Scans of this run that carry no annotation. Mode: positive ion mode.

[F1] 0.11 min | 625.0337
Mass,norm. int.
623.032,178
622.029,1000
558.017,38
540.006,112
477.989,44

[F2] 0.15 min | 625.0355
Mass,norm. int.
623.032,190
622.029,1000
558.015,39
540.006,115
477.988,45

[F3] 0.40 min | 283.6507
Mass,norm. int.
281.125,43
264.096,70
235.117,87
227.113,161
208.110,70
190.095,48
180.075,79
153.041,133
152.083,42
129.100,55
125.088,116
124.087,1000
110.071,76
70.066,182

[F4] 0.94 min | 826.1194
Mass,norm. int.
623.032,146
622.029,1000
205.099,103
188.070,260

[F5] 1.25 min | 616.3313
Mass,norm. int.
616.332,338
558.018,612
540.003,1000
503.245,255
477.990,579
475.990,261
455.990,104
415.969,116
413.980,175
393.981,106
351.960,199
333.948,92
331.954,229
290.923,117
274.934,94
256.130,96
211.137,111
125.991,132

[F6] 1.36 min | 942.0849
Mass,norm. int.
622.035,54
323.063,49
322.064,138
321.063,1000
159.027,749

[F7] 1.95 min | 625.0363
Mass,norm. int.
623.031,182
622.029,1000
558.016,37
540.007,115
477.989,43

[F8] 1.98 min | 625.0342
Mass,norm. int.
623.031,174
622.029,1000
558.016,39
540.006,110
477.989,48

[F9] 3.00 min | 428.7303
Mass,norm. int.
419.205,170
418.208,693
411.709,145
401.179,398
384.159,194
383.166,133
327.681,197
326.173,128
291.137,184
290.147,125
273.115,243
255.104,114
244.092,244
242.150,180
238.158,96
226.081,117
213.086,500
211.145,209
199.182,144
198.085,134
196.061,557
195.080,183
186.100,96
185.093,1000
183.149,341
175.119,712
171.071,161
167.079,107
158.090,156
131.120,209
125.070,291
116.073,151
112.086,166
101.070,163
86.097,331
70.066,254

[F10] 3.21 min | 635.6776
Mass,norm. int.
630.344,174
616.831,65
602.319,56
599.300,67
576.310,66
532.792,77
532.291,94
506.276,193
505.274,629
484.255,66
477.282,117
452.244,71
448.743,158
448.245,251
434.237,151
408.221,123
406.243,76
405.192,68
385.710,114
364.200,166
338.185,115
337.184,1000
323.200,102
309.189,223
302.165,71
284.118,75
267.151,84
266.146,398
240.131,157
226.148,54
222.119,75
195.110,118
170.098,61
169.096,965
141.100,644
70.064,117

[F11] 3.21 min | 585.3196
Mass,norm. int.
585.319,130
470.294,46
440.255,40
439.252,226
411.259,48
327.173,186
326.168,1000
308.158,94
298.174,131
266.149,33
261.161,49
260.158,442
214.088,88
213.085,840
211.142,92
199.178,39
196.059,160
186.093,56
185.090,473
183.148,71
171.074,58
147.074,400
130.048,91
125.069,37
86.096,257

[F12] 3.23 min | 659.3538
Mass,norm. int.
630.340,221
599.294,71
577.309,144
576.308,342
532.789,100
532.287,149
506.275,104
505.271,339
477.278,85
452.248,69
448.743,133
448.244,271
434.234,125
421.227,70
409.221,75
408.220,325
405.192,69
387.183,70
380.226,81
364.701,88
364.199,223
355.192,93
338.186,191
337.184,887
323.204,151
309.189,157
266.147,303
240.131,329
226.153,140
222.122,80
170.097,93
169.095,1000
142.104,79
141.100,663
129.100,78
70.065,171

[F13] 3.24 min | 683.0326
Mass,norm. int.
674.361,125
673.361,283
636.009,67
635.676,110
635.338,82
630.341,122
616.331,100
579.645,76
579.311,76
533.289,74
532.788,107
532.287,185
506.275,149
505.271,465
479.255,71
477.277,83
448.744,150
448.243,314
434.235,132
408.221,154
385.710,75
364.701,76
364.199,201
338.186,182
337.183,966
323.203,85
311.167,156
309.188,152
283.173,79
266.147,383
240.131,473
170.098,102
169.095,1000
141.100,628
115.085,73
70.065,122

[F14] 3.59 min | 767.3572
Mass,norm. int.
767.359,205
635.304,117
582.264,52
581.253,100
549.274,82
548.273,355
530.261,161
521.279,69
520.276,198
450.207,245
449.203,1000
434.187,87
432.195,69
431.192,196
403.197,52
383.196,50
363.172,76
362.170,295
334.176,209
319.159,110
302.135,117
284.121,51
264.107,82
263.103,518
241.154,64
235.107,102
220.092,412
215.105,80
213.158,44
203.066,63
188.110,101
187.107,891
160.115,57
159.112,692
133.061,82
120.080,294

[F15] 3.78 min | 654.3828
Mass,norm. int.
654.385,352
550.336,41
549.335,61
521.349,63
487.293,34
486.290,84
436.251,31
381.248,31
379.235,62
375.218,42
374.214,147
373.209,1000
339.202,39
282.183,89
269.170,46
268.165,313
264.170,74
240.168,70
219.135,100
211.143,35
183.149,70
171.114,44
170.100,31
169.096,347
156.087,33
155.081,375
141.101,135
127.086,31
86.098,48
70.065,33

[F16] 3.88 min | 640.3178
Mass,norm. int.
602.026,247
531.286,102
527.209,55
460.262,65
450.211,75
449.203,111
362.169,84
345.232,91
334.175,74
328.204,64
326.148,82
316.188,58
284.123,70
263.104,198
255.112,72
245.114,52
227.110,58
215.140,202
215.093,59
202.080,54
188.111,66
187.143,79
187.108,316
159.112,1000
120.081,353
114.092,65

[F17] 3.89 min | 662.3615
Mass,norm. int.
662.361,77
513.312,64
512.312,254
485.311,55
484.314,205
450.214,80
449.207,247
413.238,79
400.224,105
399.226,500
371.231,167
342.203,274
320.165,101
301.158,80
300.158,435
287.143,63
286.140,324
284.196,62
282.144,68
281.220,142
272.159,154
263.144,223
254.151,50
253.229,91
229.117,169
213.158,661
201.126,91
187.070,348
186.167,155
185.165,1000
171.112,88
169.059,83
150.059,401
143.116,77
133.030,63
86.096,363

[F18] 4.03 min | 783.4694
Mass,norm. int.
783.470,158
774.968,108
694.408,68
693.407,204
692.393,303
649.383,62
648.369,107
603.347,79
597.834,142
597.337,141
596.348,70
595.346,162
521.278,130
520.279,546
492.281,69
486.799,61
486.302,114
423.225,159
393.210,127
391.234,93
375.210,67
355.271,242
349.187,82
301.192,111
300.193,1000
227.176,144
212.143,69
211.144,544
203.138,109
199.179,223
195.112,117
184.152,110
183.150,520
171.112,69
130.105,67
129.102,673

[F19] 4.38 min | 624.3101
Mass,norm. int.
622.029,1000
558.017,35
540.006,104
477.989,36

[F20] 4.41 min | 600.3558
Mass,norm. int.
583.341,81
542.320,74
513.303,55
484.268,97
456.284,76
423.264,59
398.281,61
392.245,82
391.236,300
386.212,59
385.209,93
371.193,137
343.198,139
342.220,75
341.219,408
324.189,56
296.197,58
272.125,242
263.143,86
242.153,70
229.138,186
228.135,1000
215.098,82
214.161,59
213.158,128
211.108,245
203.140,93
200.140,89
194.081,63
185.166,109
171.150,82
129.102,726
120.081,88
117.101,259
86.095,149
84.082,94

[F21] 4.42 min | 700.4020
Mass,norm. int.
700.403,553
644.006,62
587.321,91
490.259,65
378.182,198
377.181,1000
360.154,149
324.225,157
314.150,82
313.161,48
280.128,165
213.086,52
212.102,190
211.143,397
184.150,68
183.148,233
167.079,53
86.096,77

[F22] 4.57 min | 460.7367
Mass,norm. int.
399.186,85
398.182,336
382.172,43
381.172,257
380.171,1000
375.219,43
374.207,86
357.181,43
352.176,131
346.215,41
274.123,54
273.116,38
261.121,134
249.157,58
242.138,40
236.121,113
235.118,523
234.131,62
233.128,268
217.134,118
207.125,40
166.084,139
136.077,36
121.085,83
120.080,530
110.072,180
103.053,77
86.098,44
70.066,95

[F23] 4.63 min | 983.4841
Mass,norm. int.
983.483,1000
966.480,93
853.400,64
852.381,71
706.326,106
705.318,87
677.327,91
646.281,98
416.231,118
110.071,109

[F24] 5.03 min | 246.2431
Mass,norm. int.
246.244,1000
228.231,123
202.213,75
106.088,53
102.091,58
88.075,107

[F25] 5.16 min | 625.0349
Mass,norm. int.
623.032,188
622.029,1000
558.017,46
540.006,112
477.989,40

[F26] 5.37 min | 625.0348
Mass,norm. int.
623.032,178
622.029,1000
558.016,43
540.006,113
477.989,44

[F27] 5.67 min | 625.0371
Mass,norm. int.
623.032,188
622.029,1000
558.016,45
540.006,122
477.989,45

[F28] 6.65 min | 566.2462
Mass,norm. int.
566.243,97
481.232,349
480.220,291
479.214,1000
477.190,57
463.213,56
462.211,160
461.206,865
385.276,91
361.276,76
207.998,83
184.074,74
142.948,59
124.938,54

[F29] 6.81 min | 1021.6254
Mass,norm. int.
566.320,42
544.336,48
543.320,70
542.325,233
522.343,79
521.341,274
520.341,1000
502.327,73
483.248,104
337.274,52
184.074,181
104.107,135

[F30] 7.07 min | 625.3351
Mass,norm. int.
623.032,271
622.029,1000
558.017,56
540.006,141
477.990,47
393.972,31
365.305,53

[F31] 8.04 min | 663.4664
Mass,norm. int.
663.466,1000
184.071,28

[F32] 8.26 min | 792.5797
Mass,norm. int.
792.578,166
734.511,39
733.520,73
606.557,41
605.551,120
185.076,61
184.073,1000
146.980,70

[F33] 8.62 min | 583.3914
Mass,norm. int.
583.393,1000
558.013,42
475.987,38

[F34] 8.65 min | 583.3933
Mass,norm. int.
583.394,1000
158.963,55

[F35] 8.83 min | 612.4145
Mass,norm. int.
612.414,1000
283.265,39

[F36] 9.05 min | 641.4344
Mass,norm. int.
641.436,1000

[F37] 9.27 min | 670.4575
Mass,norm. int.
670.457,1000
200.954,40
184.073,81
128.952,48

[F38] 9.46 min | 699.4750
Mass,norm. int.
699.477,1000

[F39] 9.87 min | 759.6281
Mass,norm. int.
758.024,156
757.515,130
185.076,47
184.073,1000

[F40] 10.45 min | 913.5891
Mass,norm. int.
913.585,1000
780.575,29
751.538,40
632.339,34
631.336,77
226.953,31
200.954,31
158.966,34

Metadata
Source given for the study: food metagenome
Acquired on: maXis
Study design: A reference collection of about 3500 food and beverage samples from the Global FoodOmics Project, analysed by untargeted LC-MS/MS to support a food-specific spectral search tool. The runs are not arranged as a controlled experiment with comparison groups.
This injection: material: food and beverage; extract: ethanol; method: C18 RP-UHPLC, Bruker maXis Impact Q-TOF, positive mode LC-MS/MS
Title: Global Foodomics dataset 3500
Repository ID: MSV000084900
